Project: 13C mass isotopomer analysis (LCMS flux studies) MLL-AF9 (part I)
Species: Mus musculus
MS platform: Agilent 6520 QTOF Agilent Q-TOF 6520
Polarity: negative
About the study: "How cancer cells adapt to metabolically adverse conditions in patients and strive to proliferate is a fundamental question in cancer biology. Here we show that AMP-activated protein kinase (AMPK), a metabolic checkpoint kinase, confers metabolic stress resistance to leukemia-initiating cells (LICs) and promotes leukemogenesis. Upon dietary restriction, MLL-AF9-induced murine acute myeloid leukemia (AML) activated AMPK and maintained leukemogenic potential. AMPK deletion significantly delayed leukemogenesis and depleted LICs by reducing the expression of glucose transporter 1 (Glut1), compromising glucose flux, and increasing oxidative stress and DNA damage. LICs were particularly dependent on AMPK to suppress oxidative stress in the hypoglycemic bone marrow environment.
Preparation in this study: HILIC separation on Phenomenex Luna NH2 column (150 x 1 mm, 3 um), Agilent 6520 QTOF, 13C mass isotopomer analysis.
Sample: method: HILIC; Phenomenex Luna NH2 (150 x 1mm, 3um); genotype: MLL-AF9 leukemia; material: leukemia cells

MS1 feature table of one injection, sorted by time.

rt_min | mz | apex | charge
11.74 | 214.913 | 2.9e3 | -
11.74 | 198.953 | 2.7e3 | -
11.74 | 364.888 | 2.4e3 | -
11.76 | 179.055 | 1.3e3 | -
11.77 | 234.922 | 3.8e3 | 1
11.77 | 292.890 | 3.2e3 | -
11.77 | 299.020 | 2.4e3 | -
11.77 | 848.644 | 1.4e3 | -
11.79 | 465.154 | 1.9e3 | -
11.79 | 174.957 | 1.3e3 | -
11.81 | 116.971 | 1.3e3 | -
11.82 | 788.535 | 2.1e3 | -
11.84 | 165.040 | 2.7e3 | -
11.84 | 669.456 | 2.0e3 | -
11.86 | 1066.323 | 1.7e3 | 1
11.87 | 551.642 | 1.2e3 | 2
11.89 | 550.643 | 1.8e3 | -
11.89 | 655.441 | 1.5e3 | -
11.89 | 268.801 | 1.2e3 | -
11.91 | 780.470 | 1.3e3 | -
11.92 | 780.547 | 1.3e3 | -
11.96 | 248.043 | 1.5e3 | -
11.97 | 819.594 | 1.4e3 | -
11.97 | 804.567 | 1.2e3 | -
11.99 | 261.055 | 2.0e3 | -
11.99 | 369.240 | 1.4e3 | 1
12.02 | 171.138 | 1.5e3 | -
12.02 | 276.048 | 1.3e3 | -
12.07 | 326.061 | 2.7e3 | -
12.07 | 311.911 | 2.7e3 | -
12.07 | 335.901 | 1.5e3 | -
12.07 | 328.056 | 1.3e3 | -
12.12 | 848.646 | 1.3e3 | -
12.16 | 331.918 | 2.8e3 | -
12.17 | 380.905 | 1.6e3 | -
12.19 | 507.202 | 1.2e3 | -
12.21 | 670.221 | 1.6e3 | -
12.22 | 997.010 | 1.8e3 | -
12.26 | 356.993 | 1.8e3 | -
12.26 | 741.527 | 1.4e3 | -
12.26 | 501.258 | 1.2e3 | -
12.31 | 613.393 | 1.2e3 | -
12.34 | 260.918 | 4.1e3 | -
12.34 | 324.092 | 2.4e3 | -
12.36 | 111.019 | 2.3e3 | -
12.36 | 174.990 | 1.5e3 | -
12.36 | 501.099 | 1.5e3 | -
12.36 | 797.548 | 1.2e3 | -
12.37 | 195.039 | 1.6e3 | -
12.39 | 174.954 | 1.7e3 | -
12.39 | 248.044 | 1.5e3 | -
12.39 | 285.097 | 1.3e3 | -
12.41 | 288.062 | 1.4e3 | -
12.41 | 275.934 | 1.4e3 | -
12.44 | 329.921 | 2.5e3 | -
12.46 | 585.362 | 1.6e3 | -
12.46 | 218.007 | 1.4e3 | -
12.46 | 347.092 | 1.2e3 | -
12.47 | 331.104 | 2.2e3 | -
12.47 | 209.933 | 1.8e3 | -
12.47 | 317.097 | 1.3e3 | -
12.49 | 306.078 | 1.5e3 | -
12.49 | 501.265 | 1.3e3 | -
12.52 | 194.953 | 1.7e3 | -
12.52 | 391.284 | 1.2e3 | 1
12.54 | 214.911 | 2.1e3 | -
12.54 | 487.280 | 1.9e3 | -
12.56 | 332.915 | 4.4e3 | -
12.57 | 795.550 | 3.0e3 | -
12.57 | 444.233 | 1.4e3 | -
12.57 | 306.075 | 1.2e3 | -
12.61 | 796.545 | 2.9e3 | -
12.61 | 174.105 | 1.8e3 | -
12.61 | 69.009 | 1.2e3 | -
12.62 | 96.020 | 2.7e3 | -
12.64 | 136.935 | 3.0e3 | -
12.67 | 131.082 | 3.7e3 | -
12.67 | 171.137 | 1.3e3 | -
12.67 | 513.293 | 1.2e3 | -
12.69 | 637.218 | 2.1e3 | -
12.71 | 209.078 | 1.9e3 | -
12.72 | 194.955 | 1.6e3 | -
12.72 | 380.905 | 1.5e3 | -
12.72 | 174.955 | 1.5e3 | -
12.72 | 317.094 | 1.5e3 | -
12.72 | 170.909 | 1.2e3 | -
12.74 | 335.901 | 2.2e3 | -
12.74 | 472.246 | 1.3e3 | -
12.76 | 192.957 | 4.1e3 | -
12.76 | 161.841 | 3.5e3 | -
12.76 | 337.898 | 2.2e3 | -
12.77 | 327.031 | 2.4e3 | 1
12.77 | 174.106 | 2.0e3 | -
12.77 | 486.248 | 1.2e3 | -
12.79 | 276.931 | 3.9e3 | -
12.79 | 159.844 | 3.8e3 | -
12.79 | 396.864 | 1.2e3 | -
12.81 | 292.889 | 2.1e3 | -
12.81 | 640.278 | 1.5e3 | -
12.81 | 126.906 | 1.4e3 | -
12.81 | 580.256 | 1.2e3 | -
12.82 | 405.155 | 3.0e3 | 1
12.82 | 470.253 | 2.1e3 | -
12.82 | 465.146 | 1.8e3 | -
12.82 | 338.896 | 1.7e3 | -
12.82 | 218.005 | 1.5e3 | -
12.82 | 163.838 | 1.4e3 | -
12.84 | 148.863 | 2.9e3 | -
12.84 | 194.952 | 1.4e3 | -
12.86 | 314.905 | 4.6e3 | -
12.86 | 311.909 | 2.8e3 | -
12.86 | 440.871 | 1.6e3 | 1
12.86 | 347.092 | 1.4e3 | -
12.86 | 391.288 | 1.2e3 | -
12.87 | 527.276 | 1.2e3 | -
12.89 | 128.897 | 1.5e3 | -
12.89 | 415.176 | 1.3e3 | -
12.91 | 173.957 | 1.9e3 | -
12.91 | 270.938 | 1.2e3 | -
12.92 | 249.033 | 4.7e3 | -
12.92 | 330.079 | 1.5e3 | -
12.94 | 637.223 | 2.5e3 | -
12.94 | 274.053 | 2.4e3 | -
12.94 | 331.101 | 2.2e3 | -
12.94 | 195.034 | 1.7e3 | -
12.96 | 399.051 | 1.7e3 | 1
12.96 | 389.119 | 1.2e3 | -
13.01 | 160.841 | 2.3e3 | -
13.01 | 303.019 | 2.3e3 | -
13.02 | 71.014 | 3.7e3 | -
13.02 | 191.984 | 2.2e3 | -
13.02 | 154.011 | 1.4e3 | -
13.04 | 211.967 | 1.4e3 | -
13.09 | 317.033 | 2.2e3 | -
13.14 | 221.966 | 4.0e3 | -
13.16 | 225.985 | 3.0e3 | -
13.16 | 337.059 | 2.8e3 | -
13.16 | 187.999 | 1.7e3 | -
13.17 | 337.064 | 3.0e3 | -
13.19 | 277.928 | 1.3e3 | -
13.22 | 171.136 | 1.3e3 | -
13.24 | 255.230 | 2.5e3 | -
13.26 | 249.031 | 5.0e3 | -
13.26 | 635.231 | 3.7e3 | -
13.26 | 306.074 | 2.7e3 | -
13.26 | 390.128 | 1.8e3 | -
13.26 | 329.918 | 1.3e3 | -
13.27 | 521.108 | 4.2e3 | 1
13.27 | 345.088 | 4.2e3 | -
13.27 | 274.050 | 3.0e3 | -
13.27 | 331.104 | 2.6e3 | -
13.27 | 197.806 | 1.7e3 | -
13.27 | 326.033 | 1.6e3 | -
13.27 | 304.062 | 1.3e3 | -
13.27 | 276.049 | 1.2e3 | -
13.29 | 389.122 | 1.6e3 | -
13.29 | 501.261 | 1.5e3 | -
13.29 | 248.044 | 1.5e3 | -
13.29 | 489.269 | 1.3e3 | -
13.31 | 465.140 | 1.8e3 | -
13.31 | 431.179 | 1.2e3 | -
13.32 | 347.090 | 2.1e3 | -
13.32 | 209.075 | 1.2e3 | -
13.32 | 502.252 | 1.2e3 | -
13.36 | 444.233 | 1.3e3 | -
13.36 | 380.906 | 1.2e3 | -
13.37 | 218.006 | 1.2e3 | -
13.39 | 579.075 | 1.4e3 | -
13.41 | 465.147 | 2.1e3 | -
13.42 | 423.092 | 1.4e3 | -
13.44 | 331.917 | 2.5e3 | -
13.44 | 662.102 | 1.8e3 | -
13.46 | 576.030 | 2.3e3 | -
13.46 | 513.292 | 1.5e3 | -
13.46 | 720.058 | 1.4e3 | -
13.49 | 316.060 | 1.2e3 | -
13.51 | 473.083 | 4.5e3 | 1
13.51 | 255.232 | 3.2e3 | -
13.51 | 545.061 | 2.2e3 | -
13.51 | 428.025 | 1.7e3 | -
13.51 | 489.275 | 1.5e3 | -
13.51 | 596.999 | 1.2e3 | -
13.52 | 487.100 | 2.4e3 | -
13.52 | 333.107 | 1.3e3 | -
13.54 | 317.096 | 1.7e3 | -
13.54 | 260.022 | 1.6e3 | -
13.56 | 288.908 | 3.5e3 | -
13.56 | 209.932 | 1.8e3 | -
13.57 | 271.100 | 1.8e3 | -
13.57 | 310.902 | 1.2e3 | -
13.57 | 271.151 | 1.2e3 | -
13.57 | 471.253 | 1.2e3 | -
13.57 | 529.288 | 1.2e3 | -
13.59 | 248.043 | 1.3e3 | -
13.59 | 194.954 | 1.3e3 | -
13.61 | 174.986 | 1.9e3 | -
13.64 | 260.917 | 3.1e3 | -
13.66 | 159.844 | 3.3e3 | -
13.67 | 260.918 | 4.0e3 | -
13.69 | 445.221 | 1.3e3 | -
